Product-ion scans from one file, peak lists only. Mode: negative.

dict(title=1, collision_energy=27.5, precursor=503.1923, peak_list=[
    (59.0125,1000),
    (133.0285,185),
    (239.1075,330)
])

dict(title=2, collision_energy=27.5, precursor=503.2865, peak_list=[
    (59.0125,1000)
])

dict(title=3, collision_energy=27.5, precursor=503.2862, peak_list=[
    (59.0125,1000)
])

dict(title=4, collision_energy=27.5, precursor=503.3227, peak_list=[
    (57.0333,94),
    (59.0125,632),
    (71.0126,1000),
    (73.0282,292),
    (83.0126,169),
    (85.0282,486),
    (87.0076,112),
    (89.0232,240),
    (95.0128,89),
    (99.0075,134),
    (101.0233,686),
    (111.0077,300),
    (113.0233,411),
    (119.0339,105),
    (159.0290,94),
    (161.0445,294),
    (341.2693,423),
    (503.3227,854)
])

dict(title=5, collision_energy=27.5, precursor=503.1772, peak_list=[
    (81.0333,60),
    (125.0234,130),
    (125.0598,46),
    (165.0912,306),
    (209.0813,1000),
    (210.0844,49),
    (503.1773,177)
])

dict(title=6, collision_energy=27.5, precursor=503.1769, peak_list=[
    (125.0234,77),
    (125.0597,51),
    (165.0912,235),
    (209.0813,1000),
    (210.0846,63),
    (503.1772,154)
])

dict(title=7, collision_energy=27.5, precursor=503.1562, peak_list=[
    (59.0126,62),
    (71.0125,56),
    (81.0333,49),
    (85.0282,64),
    (111.0077,69),
    (111.0440,44),
    (125.0234,68),
    (151.0756,327),
    (195.0656,1000),
    (196.0691,53),
    (219.0657,172),
    (237.0765,60),
    (503.1557,89)
])

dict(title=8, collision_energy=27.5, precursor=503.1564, peak_list=[
    (59.0125,100),
    (71.0125,79),
    (81.0333,45),
    (101.0232,55),
    (111.0441,44),
    (125.0234,67),
    (151.0756,369),
    (195.0656,1000),
    (196.0693,43),
    (219.0658,165),
    (237.0767,64),
    (503.1562,97)
])

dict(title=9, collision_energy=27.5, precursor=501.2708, peak_list=[
    (59.0125,1000)
])

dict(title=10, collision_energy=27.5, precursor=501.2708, peak_list=[
    (59.0125,1000)
])

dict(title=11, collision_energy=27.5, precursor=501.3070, peak_list=[
    (59.0125,1000),
    (71.0126,44),
    (78.9578,71),
    (113.0233,51),
    (152.9948,70),
    (279.2330,965),
    (280.2361,72),
    (433.2381,44)
])

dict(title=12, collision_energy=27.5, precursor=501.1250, peak_list=[
    (59.0124,84),
    (109.0284,211),
    (135.0444,166),
    (147.0442,235),
    (148.0523,114),
    (149.0599,673),
    (161.0599,100),
    (175.0393,162),
    (189.0548,184),
    (191.0707,140),
    (193.0499,94),
    (217.0505,150),
    (219.0294,148),
    (235.0607,159),
    (237.0402,256),
    (279.0517,142),
    (457.1346,105),
    (501.1251,1000)
])

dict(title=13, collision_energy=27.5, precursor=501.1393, peak_list=[
    (59.0125,1000),
    (71.0125,359),
    (73.0282,83),
    (83.0125,54),
    (85.0283,160),
    (89.0231,108),
    (101.0233,165),
    (113.0232,148),
    (125.0232,51),
    (161.0450,85),
    (195.0441,45),
    (239.0347,144),
    (254.0586,65),
    (282.0529,343),
    (283.0583,65),
    (289.0707,93),
    (295.0604,60),
    (297.0762,354)
])

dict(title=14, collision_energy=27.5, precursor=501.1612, peak_list=[
    (59.0125,157),
    (71.0126,416),
    (72.9918,108),
    (75.0075,371),
    (85.0283,253),
    (87.0076,92),
    (89.0232,103),
    (96.9589,175),
    (99.0076,251),
    (101.0233,67),
    (113.0234,346),
    (148.0521,1000),
    (157.0135,126),
    (163.0755,512),
    (217.0349,79),
    (277.0565,192),
    (337.0775,99),
    (501.1613,722)
])

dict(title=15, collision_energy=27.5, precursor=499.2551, peak_list=[
    (59.0125,1000)
])

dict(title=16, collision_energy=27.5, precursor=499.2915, peak_list=[
    (59.0125,1000),
    (101.0233,49),
    (113.0230,50),
    (277.2173,776),
    (278.2209,67)
])

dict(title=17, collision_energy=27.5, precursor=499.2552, peak_list=[
    (59.0125,1000),
    (71.0126,41)
])

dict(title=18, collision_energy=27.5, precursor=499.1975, peak_list=[
    (59.0125,289),
    (109.0284,264),
    (123.0440,146),
    (125.0234,695),
    (137.0234,721),
    (149.0234,143),
    (150.0311,171),
    (151.0390,142),
    (165.0185,410),
    (183.1384,255),
    (203.0710,157),
    (227.1285,276),
    (245.0818,164),
    (271.0611,190),
    (287.0564,224),
    (288.0633,139),
    (289.0718,1000),
    (499.1984,135)
])

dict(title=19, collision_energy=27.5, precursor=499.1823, peak_list=[
    (59.0125,107),
    (71.0125,89),
    (73.0282,60),
    (99.0076,59),
    (101.0233,45),
    (113.0234,73),
    (148.0520,940),
    (149.0561,40),
    (163.0756,1000),
    (164.0790,42),
    (457.1716,162),
    (499.1824,141)
])

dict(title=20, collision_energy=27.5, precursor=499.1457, peak_list=[
    (57.0332,969),
    (59.0125,1000),
    (71.0125,67),
    (85.0281,44),
    (99.0439,873),
    (101.0231,159),
    (125.0233,428),
    (169.0134,74)
])

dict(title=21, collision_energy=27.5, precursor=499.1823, peak_list=[
    (57.0333,139),
    (59.0125,253),
    (71.0126,359),
    (72.9919,123),
    (75.0075,301),
    (85.0283,462),
    (87.0076,114),
    (95.0127,91),
    (99.0076,169),
    (99.0440,116),
    (113.0234,426),
    (161.1328,88),
    (205.1230,157),
    (249.0614,471),
    (249.1131,130),
    (267.0721,675),
    (455.1925,197),
    (499.1831,1000)
])

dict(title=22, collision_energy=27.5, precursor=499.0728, peak_list=[
    (85.0282,87),
    (111.0076,91),
    (123.0076,211),
    (124.0158,110),
    (125.0234,472),
    (139.0028,166),
    (149.9950,229),
    (166.9977,294),
    (168.0055,595),
    (169.0133,229),
    (184.0004,156),
    (185.0087,72),
    (271.0464,65),
    (313.0565,138),
    (331.0668,1000),
    (332.0712,59),
    (481.0614,197),
    (499.0722,482)
])

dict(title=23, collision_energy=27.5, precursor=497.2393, peak_list=[
    (59.0125,1000),
    (72.9918,41),
    (293.0883,46)
])

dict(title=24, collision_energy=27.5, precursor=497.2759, peak_list=[
    (59.0126,1000),
    (71.0126,105),
    (78.9578,60),
    (89.0232,106),
    (101.0233,68),
    (113.0234,45),
    (119.0341,54),
    (152.9951,66)
])

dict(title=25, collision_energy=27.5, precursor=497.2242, peak_list=[
    (59.0125,329),
    (71.0125,280),
    (72.9918,259),
    (75.0075,256),
    (85.0282,246),
    (89.0232,231),
    (91.0026,548),
    (113.0233,160),
    (123.0442,168),
    (125.0235,1000),
    (135.0444,171),
    (139.0029,224),
    (141.0549,199),
    (168.0052,277),
    (169.0137,611),
    (179.0342,176),
    (183.0292,210),
    (331.0666,150)
])

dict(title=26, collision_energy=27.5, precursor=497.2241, peak_list=[
    (57.0332,37),
    (59.0125,104),
    (71.0126,206),
    (72.9919,42),
    (73.0282,36),
    (75.0075,237),
    (83.0125,33),
    (85.0282,297),
    (87.0076,81),
    (95.0126,36),
    (99.0076,92),
    (101.0233,62),
    (113.0234,264),
    (125.0235,34),
    (135.0441,38),
    (175.0242,26),
    (179.0342,36),
    (497.2241,1000)
])

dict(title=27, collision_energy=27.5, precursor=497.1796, peak_list=[
    (59.0125,1000),
    (61.9871,225),
    (71.0126,433),
    (73.0282,104),
    (85.0284,174),
    (89.0232,464),
    (99.0076,134),
    (101.0232,194),
    (113.0235,131),
    (125.0236,262),
    (131.0342,82),
    (149.0445,334),
    (167.1073,81),
    (233.0677,88),
    (293.0879,700),
    (329.0643,469),
    (335.2234,147),
    (497.1804,219)
])

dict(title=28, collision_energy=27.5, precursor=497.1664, peak_list=[
    (59.0125,1000),
    (71.0125,315),
    (73.0281,210),
    (83.0125,85),
    (85.0282,79),
    (89.0231,82),
    (101.0232,278),
    (113.0232,82),
    (125.0233,110),
    (161.0445,59),
    (169.0134,134),
    (187.1118,55),
    (205.1229,117),
    (211.0242,95),
    (271.0456,169),
    (345.0824,89),
    (367.1744,57)
])

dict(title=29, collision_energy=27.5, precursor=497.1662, peak_list=[
    (59.0125,1000),
    (125.0234,44),
    (169.0135,42),
    (453.1761,42),
    (497.1664,145)
])

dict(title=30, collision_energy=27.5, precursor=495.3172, peak_list=[
    (59.0126,1000),
    (71.0126,435),
    (73.0282,144),
    (78.9577,131),
    (83.0129,53),
    (85.0282,203),
    (89.0232,116),
    (95.0123,42),
    (99.0081,50),
    (101.0233,362),
    (113.0234,165),
    (152.9951,208),
    (159.0291,40),
    (161.0449,209),
    (211.1331,40),
    (273.2438,74),
    (435.2972,337)
])

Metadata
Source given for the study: Indigofera bungeana
Instrument: Q Exactive
Dataset: Reference metabolome of Indigofera bungeana, several tissues, redundant spectra removed
